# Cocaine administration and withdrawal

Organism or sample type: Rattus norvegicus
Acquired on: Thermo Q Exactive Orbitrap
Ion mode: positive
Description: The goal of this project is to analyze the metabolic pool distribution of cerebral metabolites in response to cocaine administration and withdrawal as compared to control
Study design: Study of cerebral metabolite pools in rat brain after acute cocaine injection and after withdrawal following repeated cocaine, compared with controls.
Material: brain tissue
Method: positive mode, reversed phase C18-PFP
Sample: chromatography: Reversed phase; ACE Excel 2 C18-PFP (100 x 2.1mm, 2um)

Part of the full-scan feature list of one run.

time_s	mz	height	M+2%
38	813.6	3.0e4	-
38	527.8	2.9e4	-
38	828.9	2.9e4	-
38	725.9	2.8e4	-
38	827.6	2.7e4	-
38	222.1	9.7e4	-
38	318.2	7.3e4	-
38	358.2	6.7e4	-
38	201.1	5.0e4	-
38	379.0	3.7e4	-
38	797.8	3.7e4	-
38	961.2	3.4e4	-
38	812.8	3.1e4	-
38	785.5	2.9e4	-
38	775.7	2.7e4	-
38	806.8	2.6e4	-
39	126.1	9.5e4	-
39	195.0	8.1e4	-
39	165.0	8.1e4	-
39	231.0	7.7e4	-
39	337.2	6.8e4	-
39	142.1	6.4e4	-
39	680.8	6.0e4	-
39	308.9	5.5e4	-
39	399.0	5.1e4	-
39	824.7	5.0e4	-
39	235.6	4.0e4	-
39	995.2	2.9e4	-
39	487.8	2.4e4	-
39	340.8	9.8e4	-
39	108.1	8.7e4	-
39	846.9	6.0e4	-
39	238.1	5.9e4	-
39	431.0	5.9e4	-
39	555.9	4.0e4	-
39	362.1	3.4e4	-
39	743.6	3.3e4	-
39	991.2	2.8e4	-
39	245.0	6.0e4	-
39	236.8	6.0e4	-
39	130.2	4.8e4	-
39	263.2	2.5e4	-
40	273.0	8.4e4	-
40	299.3	4.9e4	-
40	428.2	2.6e4	-
40	319.2	2.4e4	-
40	326.8	8.8e4	-
40	312.9	3.9e4	-
40	143.2	2.5e4	-
40	180.1	1.1e5	-
40	306.1	7.1e4	-
40	174.2	6.1e4	-
40	367.0	3.8e4	-
41	332.1	8.3e4	-
41	373.9	5.2e4	-
41	319.9	4.7e4	-
41	226.0	2.5e4	-
41	241.1	1.0e5	20
41	183.1	9.6e4	-
41	187.2	7.9e4	-
41	355.9	6.9e4	-
41	339.1	5.6e4	-
41	202.1	5.5e4	-
41	343.8	4.7e4	-
41	465.0	4.4e4	-
41	313.8	2.8e4	-
41	338.1	2.7e4	-
41	347.9	2.4e4	-
41	230.2	2.4e4	-
42	383.7	1.1e5	-
42	261.0	7.5e4	-
42	376.8	6.6e4	-
42	152.3	5.8e4	-
42	471.8	5.7e4	-
42	268.1	5.6e4	-
42	309.1	5.4e4	-
42	481.9	5.1e4	-
42	458.7	4.9e4	-
42	247.2	4.5e4	-
42	378.1	4.2e4	-
42	354.9	3.7e4	-
42	201.3	3.6e4	-
42	382.7	2.8e4	-
42	352.8	6.9e4	-
42	159.1	5.9e4	-
42	262.1	5.4e4	-
42	304.3	4.8e4	-
42	490.0	4.5e4	-
42	529.8	8.0e4	-
42	284.1	5.6e4	-
42	359.2	5.4e4	-
42	195.0	4.7e4	-
42	627.5	4.6e4	-
42	636.7	3.6e4	-
42	172.2	2.9e4	-
42	528.9	2.9e4	-
42	403.0	2.7e4	-
42	489.2	2.6e4	-
42	530.5	2.5e4	-
43	880.5	1.1e5	-
43	131.1	8.8e4	-
43	196.0	8.1e4	-
43	283.0	7.5e4	-
43	538.0	4.6e4	-
43	612.5	3.7e4	-
43	954.1	2.9e4	-
43	879.5	2.8e4	-
43	423.0	2.8e4	-
43	446.0	7.5e4	-
43	182.0	6.1e4	-
43	699.0	4.6e4	-
43	434.8	3.7e4	18
43	432.0	2.5e4	-
44	796.7	8.2e4	30
44	328.1	7.5e4	-
44	455.0	5.5e4	-
44	773.8	3.4e4	-
44	787.4	3.3e4	-
44	701.3	6.5e4	-
44	302.9	4.0e4	-
44	800.0	3.0e4	-
44	295.9	2.9e4	-
44	337.0	1.1e5	-
44	799.4	9.8e4	-
44	555.5	3.8e4	-
44	856.6	3.1e4	-
44	670.8	2.4e4	-
45	288.0	8.0e4	-
45	555.7	4.4e4	-
45	239.2	3.8e4	-
45	417.0	3.4e4	-
45	126.1	6.9e4	-
45	944.7	6.6e4	24
45	620.0	4.2e4	-
45	213.3	3.7e4	-
45	219.1	3.6e4	-
45	700.2	3.5e4	-
46	190.1	1.1e5	-
46	161.2	7.2e4	-
46	846.7	4.5e4	22
46	279.4	2.8e4	-
46	863.5	2.5e4	-
46	676.9	5.1e4	-
46	223.1	3.8e4	-
46	155.1	3.0e4	-
47	189.2	6.3e4	-
47	235.2	5.6e4	-
47	301.9	5.4e4	-
47	266.1	4.3e4	-
47	450.7	3.4e4	-
47	525.1	3.2e4	-
47	426.9	7.7e4	-
47	369.8	4.5e4	-
47	605.9	4.3e4	-
47	101.2	3.3e4	-
47	606.7	1.0e5	-
47	856.6	7.5e4	-
47	525.8	7.3e4	-
47	758.1	5.5e4	-
48	775.6	6.1e4	-
48	428.8	4.7e4	-
48	428.2	4.3e4	-
48	113.1	3.0e4	-
48	171.2	7.6e4	-
49	203.1	6.3e4	-
49	678.9	5.1e4	-
49	775.0	3.8e4	-
49	990.6	3.0e4	-
49	619.3	2.4e4	-
49	238.1	7.1e4	-
49	521.4	4.8e4	-
49	144.3	2.4e4	-
49	486.0	6.5e4	-
49	810.0	4.1e4	29
49	324.4	3.2e4	-
50	504.0	4.9e4	-
50	187.1	4.4e4	-
51	124.3	8.7e4	-
51	123.1	5.4e4	-
51	212.2	5.3e4	-
51	295.1	4.4e4	-
51	89.3	2.8e4	-
52	130.2	8.2e4	-
52	134.3	4.1e4	-
52	413.7	2.9e4	-
53	129.2	9.8e4	-
53	351.3	4.8e4	-
53	322.0	4.1e4	-
53	149.2	3.2e4	-
53	251.2	3.0e4	-
53	764.0	2.7e4	-
53	683.3	6.1e4	-
53	648.7	4.8e4	-
54	267.1	8.8e4	-
54	103.2	6.5e4	-
54	192.1	4.5e4	-
54	143.2	4.1e4	-
54	249.1	1.0e5	-
54	337.1	2.5e4	-
55	186.1	1.1e5	-
55	212.2	3.5e4	-
55	433.9	8.7e4	-
55	416.8	8.6e4	7
55	194.2	3.6e4	-
55	514.8	2.7e4	-
55	391.1	2.5e4	22
56	154.1	5.3e4	-
56	256.1	3.7e4	-
56	224.1	3.6e4	-
56	141.2	3.4e4	-
56	239.1	2.8e4	-
56	348.2	3.5e4	-
56	534.0	8.6e4	-
56	247.2	3.4e4	-
57	456.0	7.0e4	7
57	179.1	3.8e4	-
57	178.0	9.7e4	-
57	231.1	2.8e4	-
57	303.6	2.5e4	-
58	215.9	4.3e4	-
58	233.1	3.7e4	-
58	304.9	3.1e4	-
58	304.1	3.3e4	-
58	297.9	3.1e4	-
58	521.4	2.9e4	-
58	910.0	2.7e4	-
58	521.9	2.4e4	-
58	319.0	4.2e4	-
58	360.0	4.1e4	-
58	177.2	2.9e4	-
59	311.9	1.0e5	-
59	265.1	4.9e4	-
59	195.0	4.0e4	-
59	238.0	2.8e4	-
60	212.1	8.2e4	-
60	286.0	6.3e4	-
60	157.2	4.2e4	-
60	182.0	3.4e4	-
60	946.1	5.0e4	21
60	166.2	3.1e4	-
61	926.7	6.1e4	-
61	225.0	5.0e4	-
61	855.7	2.5e4	-
61	837.6	2.5e4	-
61	845.3	7.5e4	-
61	882.0	3.6e4	23
62	144.3	3.0e4	-
62	224.1	2.5e4	-
63	848.0	5.3e4	-
63	810.8	5.0e4	-
63	454.2	4.8e4	-
63	641.7	4.5e4	-
63	227.5	5.7e4	-
63	247.1	4.3e4	-
63	183.1	2.7e4	-
63	167.1	1.1e5	-
63	242.1	4.3e4	-
63	184.2	3.0e4	-
63	486.5	2.5e4	-
64	203.1	7.8e4	-
64	204.1	7.5e4	-
64	335.9	3.5e4	-
64	229.9	2.9e4	-
64	282.9	2.6e4	-
64	281.8	2.4e4	-
64	108.3	5.9e4	-
64	117.2	4.9e4	-
64	261.9	4.7e4	-
64	259.7	2.4e4	-
65	109.1	9.4e4	-
65	996.7	6.9e4	-
65	927.9	3.5e4	-
65	277.0	3.0e4	-
65	274.8	2.9e4	-
65	292.2	2.7e4	-
65	176.1	1.1e5	-
65	352.8	9.8e4	-
65	840.5	8.8e4	-
65	933.5	4.1e4	-
65	674.5	3.0e4	-
65	926.1	2.5e4	-
66	839.7	7.4e4	-
66	924.5	5.5e4	-
66	848.7	4.1e4	-
66	980.9	3.1e4	-
66	932.7	3.0e4	-
66	520.2	2.7e4	-
66	756.5	2.5e4	24
66	824.6	4.8e4	-
66	327.8	4.3e4	-
66	823.7	3.2e4	-
66	916.3	3.1e4	-
66	838.5	2.9e4	-
66	321.0	2.6e4	-
66	984.5	2.4e4	-
66	656.5	9.4e4	9
66	107.2	8.9e4	-
66	993.0	6.8e4	23
66	487.7	5.9e4	-
66	136.2	5.4e4	-
66	212.3	4.1e4	-
66	908.1	3.4e4	-
66	907.3	2.9e4	-
66	925.2	2.7e4	-
67	304.1	6.6e4	-
67	533.2	5.9e4	-
67	212.9	4.0e4	-
67	346.8	3.1e4	-
67	989.5	2.8e4	-
67	906.2	2.6e4	-
67	485.6	7.6e4	-
67	972.6	3.6e4	-
67	297.0	7.2e4	-
67	345.7	6.5e4	-
67	973.2	3.3e4	-
67	296.3	2.9e4	-
67	465.5	2.5e4	-
68	250.2	7.8e4	-
68	261.2	7.4e4	-
68	285.9	6.6e4	19
68	333.7	4.6e4	-
68	289.0	3.5e4	-
68	375.1	2.8e4	-
68	273.0	9.7e4	-
68	415.7	8.9e4	-
68	258.1	7.6e4	-
68	454.1	4.8e4	17
68	262.2	4.2e4	-
68	215.2	4.0e4	-
68	497.7	3.7e4	-
69	113.2	6.4e4	-
69	349.9	3.8e4	-
69	284.9	3.6e4	-
69	275.2	3.3e4	-
69	180.2	8.9e4	-
69	194.8	9.9e4	-
69	88.2	5.7e4	-
69	209.1	2.9e4	-
69	234.0	2.4e4	-
70	80.2	9.1e4	-
71	224.1	6.6e4	-
72	286.4	4.0e4	-
72	677.5	3.1e4	-
73	576.7	2.8e4	-
73	594.4	2.5e4	-
73	649.7	3.9e4	-
73	211.1	3.7e4	-
73	122.4	3.0e4	-
73	372.0	3.0e4	-
74	675.2	8.0e4	-
74	667.2	4.9e4	-
74	740.2	4.7e4	-
74	649.0	4.0e4	-
74	684.5	2.8e4	-
74	756.0	7.5e4	-
74	258.1	7.4e4	-
74	685.3	2.8e4	-
74	758.5	2.7e4	-
74	324.0	2.6e4	-
74	837.4	7.0e4	-
74	738.3	5.8e4	-
74	810.8	5.2e4	19
74	765.6	4.1e4	-
74	144.2	3.8e4	-
74	819.3	3.3e4	-
75	729.9	6.7e4	-
75	814.9	5.0e4	14
75	815.4	4.9e4	-
75	846.5	3.1e4	-
75	208.1	2.9e4	-
75	905.2	8.1e4	9
75	985.5	7.5e4	20
75	892.3	4.0e4	-
75	918.1	3.5e4	28
75	240.1	3.2e4	-
75	971.4	3.1e4	-
75	824.6	3.0e4	-
76	909.6	8.8e4	10
76	360.2	5.6e4	-
76	983.3	4.2e4	-
76	269.2	4.2e4	-
76	891.8	4.1e4	-
76	973.8	4.0e4	-
76	966.7	3.9e4	-
76	83.0	3.7e4	-
76	456.4	3.0e4	-
76	306.3	2.9e4	-
76	905.6	2.6e4	-
76	909.8	8.2e4	-
76	478.2	7.0e4	-
76	990.8	6.1e4	-
76	304.2	4.9e4	-
77	982.0	9.2e4	12
77	138.4	6.4e4	-
77	990.5	5.7e4	-
77	177.1	4.6e4	-
77	965.5	2.4e4	-
77	376.1	7.5e4	-
77	442.2	5.4e4	28
77	253.2	4.3e4	-
